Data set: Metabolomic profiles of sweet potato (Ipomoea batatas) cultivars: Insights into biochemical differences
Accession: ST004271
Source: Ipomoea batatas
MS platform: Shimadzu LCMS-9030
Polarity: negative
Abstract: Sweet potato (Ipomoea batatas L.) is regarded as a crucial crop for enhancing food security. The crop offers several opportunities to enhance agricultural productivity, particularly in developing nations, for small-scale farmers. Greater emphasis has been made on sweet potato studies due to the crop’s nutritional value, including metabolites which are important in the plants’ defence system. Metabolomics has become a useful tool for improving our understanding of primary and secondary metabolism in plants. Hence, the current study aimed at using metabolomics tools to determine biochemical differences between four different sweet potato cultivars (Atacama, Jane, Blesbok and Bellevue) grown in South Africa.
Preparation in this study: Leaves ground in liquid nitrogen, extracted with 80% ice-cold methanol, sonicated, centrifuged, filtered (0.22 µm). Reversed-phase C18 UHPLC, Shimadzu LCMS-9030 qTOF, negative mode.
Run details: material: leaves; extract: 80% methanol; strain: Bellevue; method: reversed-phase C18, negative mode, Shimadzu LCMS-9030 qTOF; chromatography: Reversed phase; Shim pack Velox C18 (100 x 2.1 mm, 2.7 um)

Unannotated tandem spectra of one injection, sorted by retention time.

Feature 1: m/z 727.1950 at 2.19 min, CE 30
# Product m/z,RA
175.025,65
709.177,100

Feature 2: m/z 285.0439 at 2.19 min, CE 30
# Product m/z,RA
119.050,100
120.994,47

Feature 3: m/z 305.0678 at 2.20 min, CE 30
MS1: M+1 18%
# Product m/z,RA
137.023,100

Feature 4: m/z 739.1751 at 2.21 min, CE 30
# Product m/z,RA
207.051,100

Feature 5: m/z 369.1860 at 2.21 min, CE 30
# Product m/z,RA
109.029,6
127.038,3
129.019,6
135.045,2
189.039,3
207.051,100

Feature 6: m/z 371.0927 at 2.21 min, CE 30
# Product m/z,RA
119.050,72
208.053,46
209.057,100

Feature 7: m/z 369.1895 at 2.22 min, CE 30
# Product m/z,RA
109.029,4
127.040,4
129.018,7
135.045,4
189.040,2
207.051,100
207.141,3

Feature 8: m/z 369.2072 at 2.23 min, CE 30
# Product m/z,RA
109.029,4
127.039,2
129.019,7
135.045,2
207.051,100

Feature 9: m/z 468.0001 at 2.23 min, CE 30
# Product m/z,RA
234.967,100

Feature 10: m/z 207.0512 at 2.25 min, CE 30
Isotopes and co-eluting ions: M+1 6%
# Product m/z,RA
109.028,100

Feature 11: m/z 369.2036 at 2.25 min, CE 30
# Product m/z,RA
109.029,5
127.040,3
129.019,6
135.045,3
143.034,2
207.051,100

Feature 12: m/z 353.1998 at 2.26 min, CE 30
# Product m/z,RA
127.040,7
134.036,8
135.045,100
155.034,3
155.858,3
173.045,60
179.035,30
191.056,65

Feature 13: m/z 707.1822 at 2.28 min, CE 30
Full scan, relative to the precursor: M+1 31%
# Product m/z,RA
191.055,100
707.186,94

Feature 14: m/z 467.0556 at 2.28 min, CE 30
# Product m/z,RA
207.052,100

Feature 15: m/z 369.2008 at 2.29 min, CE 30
# Product m/z,RA
109.029,5
127.040,2
129.019,8
135.045,4
189.041,3
207.051,100

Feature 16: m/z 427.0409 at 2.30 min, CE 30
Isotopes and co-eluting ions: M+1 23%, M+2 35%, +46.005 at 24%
# Product m/z,RA
179.035,70
201.018,45
207.049,79
339.033,14
391.066,100

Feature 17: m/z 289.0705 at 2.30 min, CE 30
# Product m/z,RA
109.029,100
120.776,42

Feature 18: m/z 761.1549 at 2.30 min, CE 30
# Product m/z,RA
391.064,100

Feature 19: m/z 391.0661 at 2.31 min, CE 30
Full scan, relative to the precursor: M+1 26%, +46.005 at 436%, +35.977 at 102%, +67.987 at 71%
# Product m/z,RA
141.276,100

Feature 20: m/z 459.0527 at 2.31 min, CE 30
# Product m/z,RA
201.017,29
391.065,100

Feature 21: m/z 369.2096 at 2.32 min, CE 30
# Product m/z,RA
109.029,5
127.041,4
129.019,9
135.045,6
189.041,3
207.051,100

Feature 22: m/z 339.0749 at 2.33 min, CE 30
# Product m/z,RA
105.033,13
177.018,100

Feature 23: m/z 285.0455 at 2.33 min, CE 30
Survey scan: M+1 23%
# Product m/z,RA
119.050,100
120.997,30

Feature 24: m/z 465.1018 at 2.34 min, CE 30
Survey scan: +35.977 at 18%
# Product m/z,RA
125.024,100
323.752,18

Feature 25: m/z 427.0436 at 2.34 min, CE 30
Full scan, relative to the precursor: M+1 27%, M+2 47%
# Product m/z,RA
201.018,48
207.051,74
391.066,100

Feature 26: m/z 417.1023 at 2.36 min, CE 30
# Product m/z,RA
152.010,100

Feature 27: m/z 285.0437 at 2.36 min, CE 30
# Product m/z,RA
119.050,100
120.997,25
121.833,15

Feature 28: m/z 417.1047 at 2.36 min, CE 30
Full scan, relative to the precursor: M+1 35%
# Product m/z,RA
129.879,26
209.058,58
417.106,100

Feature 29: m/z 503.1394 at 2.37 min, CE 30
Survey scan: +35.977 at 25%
# Product m/z,RA
161.023,100
281.066,52
333.560,11
383.097,44

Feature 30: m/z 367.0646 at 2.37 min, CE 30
# Product m/z,RA
137.023,100
167.035,94

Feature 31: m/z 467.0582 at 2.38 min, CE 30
# Product m/z,RA
207.049,100

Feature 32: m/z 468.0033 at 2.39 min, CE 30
# Product m/z,RA
234.972,100
254.367,38

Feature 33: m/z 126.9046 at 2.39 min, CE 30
# Product m/z,RA
126.907,100

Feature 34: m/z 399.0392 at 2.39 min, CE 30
# Product m/z,RA
151.007,74
153.019,100

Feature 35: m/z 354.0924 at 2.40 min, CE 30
# Product m/z,RA
191.056,100

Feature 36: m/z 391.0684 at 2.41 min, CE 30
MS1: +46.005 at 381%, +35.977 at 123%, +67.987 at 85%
# Product m/z,RA
135.047,100

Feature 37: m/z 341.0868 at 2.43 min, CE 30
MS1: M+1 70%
# Product m/z,RA
135.045,100
153.022,34
161.025,14

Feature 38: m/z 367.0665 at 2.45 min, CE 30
# Product m/z,RA
137.024,100

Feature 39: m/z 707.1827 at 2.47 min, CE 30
# Product m/z,RA
188.089,37
191.055,75
463.109,57
707.188,100

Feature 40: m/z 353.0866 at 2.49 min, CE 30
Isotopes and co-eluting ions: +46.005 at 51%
# Product m/z,RA
135.044,100
191.056,85

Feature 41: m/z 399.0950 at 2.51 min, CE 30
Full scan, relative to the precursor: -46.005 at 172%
# Product m/z,RA
153.018,100

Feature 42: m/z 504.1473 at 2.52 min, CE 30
# Product m/z,RA
161.024,91
384.100,100

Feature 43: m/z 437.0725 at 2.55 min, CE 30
# Product m/z,RA
201.020,48
226.754,25
391.064,100

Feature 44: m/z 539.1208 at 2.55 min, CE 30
# Product m/z,RA
179.037,22
281.067,40
383.098,100

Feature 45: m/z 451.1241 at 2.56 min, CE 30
# Product m/z,RA
245.082,100

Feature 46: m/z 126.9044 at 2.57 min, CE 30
# Product m/z,RA
126.904,100

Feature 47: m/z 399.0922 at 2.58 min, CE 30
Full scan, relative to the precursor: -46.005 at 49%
# Product m/z,RA
129.019,64
135.045,100
153.017,44

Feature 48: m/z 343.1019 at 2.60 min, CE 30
# Product m/z,RA
137.061,78
181.049,100

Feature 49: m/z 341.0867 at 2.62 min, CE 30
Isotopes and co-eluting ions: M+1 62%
# Product m/z,RA
135.046,85
179.035,100

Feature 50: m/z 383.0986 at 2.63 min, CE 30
# Product m/z,RA
161.026,100

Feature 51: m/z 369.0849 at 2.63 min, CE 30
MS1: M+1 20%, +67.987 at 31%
# Product m/z,RA
207.051,100

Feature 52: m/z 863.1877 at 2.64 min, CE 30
# Product m/z,RA
289.070,100
384.207,26
451.104,68
799.688,29

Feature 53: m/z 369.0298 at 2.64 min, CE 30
# Product m/z,RA
108.022,7
207.052,100

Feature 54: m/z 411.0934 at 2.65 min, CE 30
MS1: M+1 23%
# Product m/z,RA
203.033,100

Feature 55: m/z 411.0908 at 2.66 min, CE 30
# Product m/z,RA
203.032,100

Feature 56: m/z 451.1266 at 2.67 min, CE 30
# Product m/z,RA
289.070,100

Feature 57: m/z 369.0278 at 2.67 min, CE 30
# Product m/z,RA
207.051,100

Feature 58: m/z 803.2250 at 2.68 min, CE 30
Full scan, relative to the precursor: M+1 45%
# Product m/z,RA
641.166,100

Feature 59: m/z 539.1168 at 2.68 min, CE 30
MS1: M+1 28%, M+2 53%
# Product m/z,RA
281.065,40
383.099,100

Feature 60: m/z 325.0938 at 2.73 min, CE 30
# Product m/z,RA
145.030,100

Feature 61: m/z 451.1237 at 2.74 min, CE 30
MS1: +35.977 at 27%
# Product m/z,RA
245.085,89
289.072,100

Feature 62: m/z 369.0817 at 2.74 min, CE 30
# Product m/z,RA
151.039,30
207.051,100

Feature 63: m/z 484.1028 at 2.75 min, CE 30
# Product m/z,RA
167.017,100

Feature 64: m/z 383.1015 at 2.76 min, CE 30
# Product m/z,RA
161.022,100
374.563,40

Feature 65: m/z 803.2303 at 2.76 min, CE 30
# Product m/z,RA
517.123,52
641.172,100

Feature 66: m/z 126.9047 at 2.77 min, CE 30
# Product m/z,RA
126.905,100

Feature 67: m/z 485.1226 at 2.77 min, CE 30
# Product m/z,RA
221.045,100

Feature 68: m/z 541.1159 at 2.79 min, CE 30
# Product m/z,RA
383.102,100

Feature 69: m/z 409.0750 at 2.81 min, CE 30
# Product m/z,RA
135.045,85
201.020,100

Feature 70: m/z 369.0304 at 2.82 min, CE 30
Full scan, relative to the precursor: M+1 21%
# Product m/z,RA
109.028,37
207.052,100

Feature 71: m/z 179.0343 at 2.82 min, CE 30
# Product m/z,RA
134.036,68
135.044,100

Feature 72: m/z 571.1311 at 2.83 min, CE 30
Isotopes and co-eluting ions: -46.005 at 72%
# Product m/z,RA
179.037,36
251.057,67
383.097,49
405.082,100

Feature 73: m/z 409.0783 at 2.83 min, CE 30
# Product m/z,RA
135.047,40
179.035,60
201.016,100

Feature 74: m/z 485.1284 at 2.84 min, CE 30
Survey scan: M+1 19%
# Product m/z,RA
135.045,89
179.035,100
281.070,59

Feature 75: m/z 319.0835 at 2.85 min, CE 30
# Product m/z,RA
125.025,100

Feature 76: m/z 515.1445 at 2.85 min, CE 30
# Product m/z,RA
161.023,27
191.057,100
323.081,92

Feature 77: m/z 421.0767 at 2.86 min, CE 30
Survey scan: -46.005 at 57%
# Product m/z,RA
179.035,46
191.055,29
201.014,25
375.071,100

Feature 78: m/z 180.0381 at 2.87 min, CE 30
# Product m/z,RA
135.041,100
136.048,62

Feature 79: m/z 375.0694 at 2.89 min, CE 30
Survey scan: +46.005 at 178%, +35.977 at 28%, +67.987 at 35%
# Product m/z,RA
179.035,100

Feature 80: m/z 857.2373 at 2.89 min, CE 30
# Product m/z,RA
191.057,37
218.860,8
341.087,32
353.085,39
383.098,100

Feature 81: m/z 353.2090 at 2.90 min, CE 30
# Product m/z,RA
127.040,3
135.045,5
173.046,5
179.035,2
191.056,100

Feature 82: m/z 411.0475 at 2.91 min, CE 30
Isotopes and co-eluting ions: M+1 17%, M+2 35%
# Product m/z,RA
135.048,40
161.023,32
179.037,40
191.055,78
375.070,100

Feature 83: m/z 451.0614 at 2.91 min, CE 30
# Product m/z,RA
191.056,100

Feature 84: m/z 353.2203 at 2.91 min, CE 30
# Product m/z,RA
127.040,4
135.045,6
173.045,4
191.056,100
191.140,3

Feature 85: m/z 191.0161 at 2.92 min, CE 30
# Product m/z,RA
108.021,100

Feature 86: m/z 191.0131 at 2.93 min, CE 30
# Product m/z,RA
108.021,100
109.030,99
111.044,62

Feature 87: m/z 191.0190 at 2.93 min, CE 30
# Product m/z,RA
127.039,100

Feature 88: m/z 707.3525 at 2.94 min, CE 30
# Product m/z,RA
173.045,7
179.035,7
191.056,100
353.089,31

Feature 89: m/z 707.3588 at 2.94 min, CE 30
# Product m/z,RA
173.045,9
179.035,6
191.056,100
191.137,3
191.150,2
353.089,30

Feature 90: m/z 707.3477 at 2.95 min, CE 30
# Product m/z,RA
173.045,9
179.035,7
191.056,100
191.139,2
191.149,3
353.088,35

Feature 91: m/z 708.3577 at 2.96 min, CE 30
# Product m/z,RA
173.045,9
174.048,2
179.034,8
180.039,3
191.056,100
192.059,33
353.088,21
354.092,24
